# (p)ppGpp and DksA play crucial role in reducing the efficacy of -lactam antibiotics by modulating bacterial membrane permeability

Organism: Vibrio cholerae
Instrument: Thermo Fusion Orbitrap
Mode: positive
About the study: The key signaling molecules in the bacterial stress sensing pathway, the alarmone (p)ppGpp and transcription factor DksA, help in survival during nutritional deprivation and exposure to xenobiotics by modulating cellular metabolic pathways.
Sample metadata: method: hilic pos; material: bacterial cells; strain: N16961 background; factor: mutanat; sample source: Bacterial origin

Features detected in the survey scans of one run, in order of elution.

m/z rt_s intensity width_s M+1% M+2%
606.9563 439 2.4e5 21 13 16
796.9585 439 2.2e5 17 14 -
580.4722 439 2.1e5 17 - -
90.9768 439 2.1e5 21 - -
572.9647 439 1.7e5 21 - -
442.9503 439 1.7e5 21 - -
278.9441 439 1.5e5 21 - -
878.9618 439 1.4e5 17 - -
767.9377 439 1.3e5 10 - -
144.9849 439 1.3e5 23 - -
695.9671 439 1.2e5 17 52 -
867.4829 439 1.2e5 16 - -
660.9645 439 1.1e5 21 - -
613.9640 439 1.0e5 17 - -
777.9705 439 1.0e5 17 59 -
756.4591 439 9.7e4 12 - -
972.9461 439 8.8e4 12 - -
849.9406 439 8.6e4 10 - -
950.9639 439 8.6e4 12 - -
715.4574 439 7.8e4 17 44 -
592.4528 439 7.6e4 14 37 -
633.4543 439 7.6e4 14 48 -
838.4620 439 7.5e4 16 - -
186.9955 440 2.1e7 21 4 1
104.9924 440 1.3e7 21 - -
538.9689 440 3.7e6 19 10 2
374.9628 440 2.9e6 21 7 2
254.9829 440 2.9e6 21 5 1
702.9747 440 2.5e6 19 15 3
456.9658 440 2.3e6 21 10 3
866.9810 440 1.0e6 17 21 -
579.9704 440 7.4e5 17 10 -
497.9674 440 6.9e5 17 - -
661.9734 440 6.1e5 17 11 -
948.9845 440 5.1e5 17 23 6
516.9870 440 4.8e5 21 13 -
743.9765 440 4.6e5 16 14 -
825.9797 440 3.2e5 16 18 -
688.9593 440 2.5e5 17 14 16
472.9971 440 2.4e5 21 12 -
662.4751 440 2.3e5 16 - -
703.4766 440 2.1e5 16 - -
539.4706 440 2.0e5 17 - -
683.9867 440 2.0e5 16 - -
837.9602 440 2.0e5 17 - -
744.4782 440 1.8e5 16 - -
621.4737 440 1.7e5 17 - -
654.9671 440 1.7e5 17 - -
498.4690 440 1.6e5 17 - -
360.9470 440 1.6e5 21 - -
390.9940 440 1.5e5 21 - -
736.9700 440 1.5e5 17 - -
785.4798 440 1.5e5 16 - -
490.9627 440 1.4e5 17 - -
786.9574 440 1.3e5 21 19 -
531.9610 440 1.3e5 17 - -
818.9731 440 1.3e5 17 - -
852.9656 440 1.3e5 17 26 -
826.4813 440 1.2e5 16 - -
919.9635 440 1.2e5 16 - -
960.9654 440 1.0e5 10 - -
674.4559 440 9.8e4 12 - -
797.4609 440 8.9e4 12 - -
934.9688 440 8.7e4 17 - -
908.4847 440 8.6e4 14 - -
555.9676 440 8.5e4 17 23 -
989.9868 440 7.0e4 14 60 -
620.9718 442 2.9e6 19 12 3
784.9779 442 1.7e6 17 18 4
418.9890 442 1.3e6 17 - -
336.9859 442 1.2e6 21 9 -
500.9920 442 1.1e6 17 12 3
582.9951 442 8.8e5 16 15 4
664.9981 442 7.9e5 16 16 -
568.4915 442 6.2e5 16 - -
829.0043 442 3.4e5 16 - -
560.9820 442 3.3e5 16 - -
911.0078 442 2.0e5 16 26 -
724.9880 442 2.0e5 16 14 -
907.9829 442 1.7e5 16 - -
765.9895 442 1.7e5 16 25 -
770.9624 442 1.6e5 17 23 -
408.9602 442 1.4e5 21 - -
855.5024 442 1.4e5 12 - -
847.9930 442 1.3e5 14 - -
993.0110 442 1.1e5 16 27 -
561.4836 442 1.1e5 16 - -
684.4882 442 7.4e4 16 - -
602.4849 442 7.2e4 16 - -
859.9735 442 7.0e4 16 64 -
240.9672 442 7.0e4 21 - -
268.9986 444 4.0e7 19 7 1
351.0017 444 2.0e7 19 9 2
520.4822 444 7.7e4 16 - -
526.9882 446 2.4e6 14 7 -
567.9897 446 2.2e6 16 9 -
608.9912 446 1.5e6 16 10 -
690.9942 446 9.7e5 14 14 -
720.0153 446 6.2e5 12 46 -
527.4899 446 5.6e5 16 - -
609.4930 446 4.7e5 14 9 -
813.9990 446 4.1e5 14 13 -
650.4946 446 3.8e5 14 - -
297.2400 446 3.5e5 24 18 -
519.9803 446 3.3e5 16 - -
855.0005 446 3.0e5 14 19 -
601.9835 446 2.6e5 16 - -
638.5141 446 2.2e5 12 - -
896.0020 446 2.1e5 14 56 -
802.5202 446 2.1e5 9 - -
884.0216 446 2.0e5 9 - -
773.4992 446 2.0e5 14 49 -
283.2244 446 1.9e5 24 16 -
761.5187 446 1.8e5 10 - -
672.0059 446 1.6e5 14 - -
843.5218 446 1.6e5 10 - -
937.0041 446 1.6e5 12 22 -
713.0076 446 1.5e5 14 47 -
754.0091 446 1.4e5 14 - -
795.0107 446 1.3e5 10 48 -
597.5125 446 1.1e5 10 - -
884.5235 446 1.0e5 9 - -
966.0252 446 9.7e4 9 - -
268.9460 446 6.9e4 16 - -
433.0048 447 1.8e7 19 11 2
515.0079 447 1.4e7 16 13 3
597.0109 447 9.4e6 16 15 3
679.0138 447 7.1e6 14 15 4
761.0166 447 4.6e6 14 18 5
843.0196 447 2.7e6 14 21 5
925.0231 447 1.3e6 14 24 7
649.9928 447 1.2e6 16 10 -
731.9958 447 7.0e5 14 46 -
638.0122 447 6.8e5 12 9 -
772.9975 447 5.7e5 14 - -
747.0012 447 5.2e5 16 20 -
485.9868 447 5.1e5 14 10 -
802.0184 447 4.3e5 12 20 -
691.4961 447 3.4e5 14 9 -
642.9848 447 2.8e5 16 - -
679.5156 447 2.6e5 10 - -
814.5007 447 1.8e5 14 - -
806.9913 447 1.6e5 16 - -
631.0046 447 1.6e5 14 42 -
486.4884 447 1.4e5 14 36 -
836.0122 447 1.3e5 10 - -
419.9923 447 1.2e5 19 - -
556.0094 447 1.1e5 9 - -
978.0060 447 9.2e4 10 - -
888.9945 447 9.2e4 14 - -
830.0082 447 9.0e4 16 - -
267.8301 447 8.7e4 16 - -
937.5056 447 8.4e4 10 - -
270.1748 447 8.3e4 17 - -
780.9844 447 8.2e4 7 - -
877.0143 447 7.1e4 10 - -
448.9785 449 1.0e6 7 10 -
530.9816 449 6.5e5 7 12 -
612.9846 449 4.0e5 7 13 -
575.9766 449 3.0e5 5 - -
694.9877 449 2.9e5 7 - -
105.9957 449 2.9e5 23 - -
534.9751 449 2.1e5 5 - -
776.9911 449 1.9e5 5 - -
616.9783 449 1.8e5 7 - -
546.9557 449 1.7e5 7 - -
657.9797 449 1.6e5 7 - -
698.9811 449 1.5e5 7 - -
718.9487 449 1.4e5 7 - -
739.9832 449 1.4e5 7 - -
800.9519 449 1.1e5 9 - -
858.9944 449 1.1e5 5 - -
751.9632 449 1.0e5 5 - -
576.4787 449 7.5e4 7 - -
434.9629 449 7.2e4 7 - -
516.9663 449 7.1e4 7 - -
284.9725 451 2.6e6 9 6 8
366.9755 451 1.5e6 9 9 7
202.9693 451 9.7e5 7 4 7
308.9336 451 3.5e5 7 - -
390.9366 451 2.4e5 7 - -
554.9427 451 2.3e5 7 - -
270.9567 451 1.8e5 7 - -
636.9457 451 1.7e5 5 - -
472.9397 451 1.6e5 7 - -
505.9543 451 9.8e4 7 - -
352.9598 451 8.6e4 9 - -
242.9618 453 3.0e5 9 - -
234.9178 453 2.8e5 7 - -
316.9209 453 2.5e5 7 - -
274.9103 453 1.5e5 5 - -
120.9663 453 1.4e5 12 - -
210.9566 453 1.2e5 9 - -
266.9231 453 1.1e5 5 - -
300.9463 453 9.4e4 7 - -
144.9276 454 4.9e5 16 1 8
168.9460 454 1.5e5 7 - -
250.8917 454 1.2e5 9 - -
218.9432 454 7.7e4 14 - -
184.9200 456 7.3e4 12 - -
